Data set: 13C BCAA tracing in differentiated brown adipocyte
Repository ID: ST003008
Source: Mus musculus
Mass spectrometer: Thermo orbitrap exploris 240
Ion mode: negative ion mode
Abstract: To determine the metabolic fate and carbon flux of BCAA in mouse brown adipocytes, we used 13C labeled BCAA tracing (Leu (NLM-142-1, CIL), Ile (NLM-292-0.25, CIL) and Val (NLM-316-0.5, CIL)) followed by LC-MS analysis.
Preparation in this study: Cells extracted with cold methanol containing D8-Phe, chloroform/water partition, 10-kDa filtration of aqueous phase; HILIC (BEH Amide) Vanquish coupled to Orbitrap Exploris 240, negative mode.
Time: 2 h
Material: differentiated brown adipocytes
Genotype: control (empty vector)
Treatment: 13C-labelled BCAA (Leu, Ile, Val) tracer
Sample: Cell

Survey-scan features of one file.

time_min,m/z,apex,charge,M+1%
1.33,282.0833,1.3e5,-,-
1.33,348.0196,1.2e5,-,-
1.33,346.0128,1.0e5,-,-
1.33,219.0874,9.6e4,-,-
1.33,355.1702,8.7e4,-,-
1.33,254.0979,8.6e4,-,-
1.34,293.1411,8.8e5,-,-
1.34,119.9471,5.2e5,-,-
1.34,131.0624,3.1e5,-,-
1.34,316.9214,2.6e5,-,-
1.34,243.8995,1.8e5,-,-
1.34,279.1087,1.5e5,-,-
1.34,232.9248,1.3e5,-,-
1.34,211.0588,1.3e5,-,-
1.34,159.0663,1.2e5,-,-
1.34,178.0157,1.1e5,-,-
1.34,273.1108,1.0e5,-,-
1.34,340.1180,8.7e4,-,-
1.34,209.0086,7.6e4,-,-
1.36,140.9864,1.0e6,-,-
1.36,299.1446,4.3e5,-,-
1.36,193.0343,3.9e5,-,-
1.36,160.9744,2.3e5,-,-
1.36,236.0275,2.0e5,-,-
1.36,233.0530,1.9e5,-,-
1.36,195.0319,1.5e5,-,-
1.36,89.0429,1.3e5,-,-
1.36,361.2437,1.1e5,-,-
1.36,255.0644,8.9e4,-,-
1.36,274.0757,8.1e4,-,-
1.36,281.0411,7.5e4,-,-
1.37,172.9578,2.6e5,-,-
1.37,112.0041,2.0e5,-,-
1.37,251.1138,1.6e5,-,-
1.37,309.1152,1.5e5,-,-
1.37,239.9703,9.8e4,-,-
1.37,183.0662,7.3e4,-,-
1.39,197.0223,4.6e5,-,-
1.39,353.0485,4.4e5,-,-
1.39,297.1289,4.4e5,-,-
1.39,206.9615,3.5e5,-,-
1.39,224.0414,2.9e5,-,-
1.39,199.0192,2.2e5,-,-
1.39,163.0071,1.8e5,-,-
1.39,282.1099,1.5e5,-,-
1.39,279.1451,1.4e5,-,-
1.39,365.1173,1.0e5,-,-
1.39,283.1133,8.2e4,-,-
1.39,197.0435,7.7e4,-,-
1.39,171.1390,7.6e4,-,-
1.40,199.0379,7.7e5,1,10
1.40,79.9573,2.8e5,-,-
1.40,123.9752,1.9e5,-,-
1.40,147.0299,7.4e4,-,-
1.40,169.8339,7.2e4,-,-
1.42,353.0197,9.3e5,1,14
1.42,221.0667,5.7e5,-,-
1.42,182.9887,1.9e5,-,-
1.42,207.0513,8.2e4,-,-
1.43,115.0765,8.7e5,-,-
1.43,163.0612,5.4e5,-,-
1.43,158.9774,3.4e5,-,-
1.43,357.0139,1.3e5,-,-
1.45,351.0041,7.8e5,1,14
1.45,161.0455,7.2e5,-,-
1.45,71.0139,4.2e5,-,-
1.45,203.9708,3.1e5,-,-
1.45,205.0347,2.9e5,-,-
1.45,284.1255,1.3e5,-,-
1.45,145.0507,1.2e5,-,-
1.45,315.0725,8.0e4,-,-
1.45,206.0671,7.3e4,-,-
1.46,331.9980,7.0e5,1,10
1.46,202.0605,4.8e5,-,-
1.46,79.9573,3.2e5,-,-
1.46,158.9391,1.9e5,-,-
1.46,337.0241,1.1e5,-,-
1.46,416.9048,9.4e4,-,-
1.46,394.9229,8.6e4,-,-
1.47,101.0244,7.1e5,-,-
1.47,288.9260,1.9e5,-,-
1.47,94.0047,1.7e5,-,-
1.47,209.0669,1.7e5,-,-
1.47,347.9712,1.5e5,-,-
1.47,354.9984,1.4e5,-,-
1.47,209.0126,1.4e5,-,-
1.47,263.1031,1.1e5,-,-
1.47,188.9349,7.6e4,-,-
1.49,377.9084,1.7e5,-,-
1.49,80.9652,1.2e5,-,-
1.49,363.0041,1.1e5,-,-
1.49,158.0612,9.9e4,-,-
1.49,457.3031,9.4e4,-,-
1.49,155.0116,8.1e4,-,-
1.49,478.8604,7.6e4,-,-
1.50,179.0562,2.5e5,-,-
1.50,118.0502,2.3e5,-,-
1.50,113.9915,1.7e5,-,-
1.50,349.9684,1.2e5,-,-
1.50,95.0251,1.1e5,-,-
1.50,286.1855,8.1e4,-,-
1.50,489.0906,7.1e4,-,-
1.52,308.9942,3.8e5,-,-
1.52,190.9409,3.5e5,-,-
1.52,268.9409,2.7e5,-,-
1.52,310.9912,2.6e5,-,-
1.52,235.9849,1.3e5,-,-
1.52,487.0933,1.0e5,-,-
1.52,360.9035,1.0e5,-,-
1.52,374.8799,8.0e4,-,-
1.52,353.9180,7.8e4,-,-
1.53,190.9427,6.4e5,-,-
1.53,418.8633,5.9e5,1,18
1.53,122.0611,4.0e5,-,-
1.53,357.1551,1.1e5,-,-
1.53,350.8899,1.0e5,-,-
1.53,489.8642,9.6e4,-,-
1.53,630.8051,9.3e4,-,-
1.53,251.0061,8.9e4,-,-
1.55,151.0071,6.9e5,-,-
1.55,401.8954,4.8e5,-,-
1.55,223.9272,2.3e5,-,-
1.55,336.9135,2.3e5,-,-
1.55,289.9801,9.8e4,-,-
1.55,335.9921,9.7e4,-,-
1.55,246.9588,8.6e4,-,-
1.56,292.9312,3.3e5,-,-
1.56,296.9941,1.6e5,-,-
1.56,122.9787,1.6e5,-,-
1.56,485.8701,1.3e5,-,-
1.56,308.9052,1.2e5,-,-
1.56,305.0121,9.1e4,-,-
1.56,422.8576,8.3e4,-,-
1.56,462.8864,7.3e4,-,-
1.58,188.9571,1.1e6,-,-
1.58,382.9043,1.0e6,1,15
1.58,190.9434,9.3e5,-,-
1.58,415.1196,7.5e5,1,23
1.58,333.9951,4.5e5,-,-
1.58,91.0586,3.6e5,-,-
1.58,381.9105,3.4e5,-,-
1.58,192.9552,2.9e5,-,-
1.58,276.9297,1.4e5,-,-
1.58,207.0049,1.3e5,-,-
1.58,298.9912,1.2e5,-,-
1.58,618.8248,1.1e5,-,-
1.58,384.0070,1.1e5,-,-
1.58,419.1136,1.1e5,-,-
1.58,118.0147,9.3e4,-,-
1.58,206.0205,9.2e4,-,-
1.58,632.8015,8.0e4,-,-
1.58,421.8641,8.0e4,-,-
1.59,190.9545,1.1e6,-,-
1.59,170.9967,9.7e5,-,-
1.59,416.8662,5.0e5,-,-
1.59,616.8277,2.0e5,-,-
1.59,363.9995,1.5e5,-,-
1.59,294.9783,1.3e5,-,-
1.59,338.9094,1.3e5,-,-
1.59,393.8823,1.1e5,-,-
1.59,201.0586,8.4e4,-,-
1.59,287.9402,8.2e4,-,-
1.59,247.9137,7.3e4,-,-
1.60,288.1567,5.6e5,1,20
1.60,285.1822,5.6e5,-,-
1.60,179.0381,1.7e5,-,-
1.60,338.9854,1.6e5,-,-
1.60,244.8974,1.6e5,-,-
1.60,99.0088,1.1e5,-,-
1.60,346.2246,9.9e4,-,-
1.60,244.0245,9.1e4,-,-
1.60,381.9913,9.1e4,-,-
1.60,484.8926,8.9e4,-,-
1.60,168.9994,7.8e4,-,-
1.60,326.9812,7.1e4,-,-
1.62,190.9554,1.0e6,-,-
1.62,188.9593,5.5e5,-,-
1.62,417.1167,4.3e5,-,-
1.62,368.0119,2.7e5,-,-
1.62,384.9012,2.6e5,-,-
1.62,193.0257,2.4e5,-,-
1.62,149.9593,1.0e5,-,-
1.63,188.9460,1.1e6,-,-
1.63,147.9622,4.9e5,-,-
1.63,190.9574,3.9e5,-,-
1.63,334.9170,2.7e5,-,-
1.63,190.9610,1.4e5,-,-
1.63,291.9777,1.2e5,-,-
1.63,263.1347,1.1e5,-,-
1.63,103.9812,7.4e4,-,-
1.65,203.0743,6.9e5,-,-
1.65,255.9746,3.8e5,-,-
1.65,321.9894,3.8e5,-,-
1.65,225.9639,2.0e5,-,-
1.65,382.0101,1.8e5,-,-
1.65,382.9373,1.5e5,-,-
1.65,113.9913,1.4e5,-,-
1.65,316.9622,1.1e5,-,-
1.65,353.9179,8.8e4,-,-
1.65,340.9520,7.5e4,-,-
